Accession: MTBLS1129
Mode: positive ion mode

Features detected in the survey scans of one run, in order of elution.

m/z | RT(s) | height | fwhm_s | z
255.942 | 5 | 9.0e3 | 3 | -
236.073 | 6 | 3.8e4 | 3 | -
232.930 | 6 | 6.4e3 | 5 | -
279.092 | 10 | 7.8e3 | 16 | -
129.978 | 12 | 4.7e3 | 8 | -
126.992 | 12 | 4.5e3 | 7 | -
177.950 | 13 | 7.6e3 | 12 | -
255.945 | 14 | 9.9e3 | 8 | -
236.070 | 15 | 3.8e4 | 5 | -
220.026 | 16 | 6.5e3 | 3 | -
126.989 | 16 | 4.7e3 | 7 | -
185.023 | 16 | 7.0e3 | 3 | -
295.120 | 16 | 5.1e3 | 2 | -
203.223 | 17 | 2.9e4 | 2 | 1
129.137 | 17 | 1.9e4 | 2 | 1
146.164 | 17 | 2.2e4 | 3 | -
112.111 | 17 | 1.6e4 | 2 | -
257.979 | 18 | 1.8e4 | 2 | -
187.056 | 18 | 2.4e4 | 2 | -
171.100 | 18 | 1.6e4 | 2 | 2
255.942 | 18 | 1.3e4 | 4 | -
126.996 | 18 | 9.0e3 | 1 | -
124.039 | 18 | 8.1e3 | 2 | -
168.025 | 18 | 7.9e3 | 2 | -
274.968 | 18 | 7.3e3 | 3 | -
186.034 | 18 | 5.8e3 | 2 | -
216.950 | 18 | 4.6e3 | 2 | -
112.005 | 18 | 3.4e4 | 2 | -
111.009 | 18 | 3.3e4 | 2 | -
151.033 | 18 | 3.0e4 | 2 | 1
260.010 | 18 | 2.9e4 | 1 | -
82.012 | 18 | 2.7e4 | 2 | -
243.999 | 18 | 2.4e4 | 1 | -
169.045 | 18 | 1.9e4 | 1 | -
239.966 | 18 | 1.5e4 | 2 | -
198.940 | 18 | 1.5e4 | 2 | 1
146.028 | 18 | 1.4e4 | 2 | -
262.007 | 18 | 9.6e3 | 1 | -
126.102 | 18 | 8.5e3 | 2 | -
168.565 | 18 | 8.1e3 | 1 | -
323.093 | 18 | 7.9e3 | 2 | -
125.037 | 18 | 7.8e3 | 2 | -
300.074 | 18 | 6.7e3 | 1 | -
73.530 | 18 | 6.1e3 | 2 | -
159.558 | 18 | 5.8e3 | 2 | -
224.989 | 19 | 1.4e4 | 2 | -
204.133 | 19 | 1.2e4 | 1 | -
261.157 | 19 | 1.1e4 | 3 | -
109.074 | 19 | 1.1e4 | 2 | -
95.059 | 19 | 1.0e4 | 2 | -
342.102 | 19 | 7.3e3 | 1 | -
315.190 | 19 | 3.2e4 | 1 | -
309.166 | 19 | 9.1e3 | 2 | -
505.099 | 19 | 3.5e4 | 1 | -
169.093 | 19 | 2.7e4 | 1 | -
375.139 | 19 | 2.6e4 | 1 | -
521.073 | 19 | 1.9e4 | 1 | -
321.034 | 19 | 1.3e4 | 1 | -
627.197 | 19 | 5.4e3 | 1 | -
476.091 | 19 | 4.7e3 | 2 | -
494.977 | 20 | 3.5e4 | 1 | -
291.014 | 20 | 3.3e4 | 2 | -
475.078 | 20 | 2.7e4 | 1 | -
327.052 | 20 | 2.5e4 | 1 | -
320.870 | 20 | 2.5e4 | 1 | -
200.040 | 20 | 2.5e4 | 2 | -
189.159 | 20 | 2.4e4 | 2 | -
304.894 | 20 | 1.9e4 | 1 | -
391.114 | 20 | 1.9e4 | 1 | -
336.845 | 20 | 1.6e4 | 2 | -
646.933 | 20 | 1.4e4 | 2 | -
436.947 | 20 | 1.3e4 | 1 | -
178.058 | 20 | 1.2e4 | 2 | -
479.006 | 20 | 1.2e4 | 1 | -
471.134 | 20 | 1.2e4 | 2 | -
556.947 | 20 | 1.2e4 | 1 | -
446.891 | 20 | 1.0e4 | 1 | -
630.954 | 20 | 9.8e3 | 1 | -
403.147 | 20 | 8.4e3 | 1 | -
456.844 | 20 | 6.3e3 | 1 | -
640.908 | 20 | 5.1e3 | 3 | -
290.850 | 20 | 4.0e4 | 1 | -
394.877 | 20 | 3.9e4 | 1 | -
462.866 | 20 | 3.5e4 | 1 | -
387.008 | 20 | 3.4e4 | 1 | -
546.827 | 20 | 2.1e4 | 1 | -
342.862 | 20 | 2.1e4 | 1 | -
371.034 | 20 | 1.9e4 | 1 | -
306.987 | 20 | 1.6e4 | 2 | -
124.920 | 20 | 1.5e4 | 1 | -
390.949 | 20 | 1.4e4 | 1 | -
319.020 | 20 | 1.2e4 | 1 | -
326.889 | 20 | 1.1e4 | 1 | -
538.958 | 20 | 1.1e4 | 1 | -
530.850 | 20 | 1.0e4 | 1 | -
512.789 | 20 | 1.0e4 | 1 | -
512.952 | 20 | 8.9e3 | 1 | -
383.940 | 20 | 7.9e3 | 1 | -
106.949 | 20 | 7.7e3 | 1 | -
528.924 | 20 | 7.1e3 | 1 | -
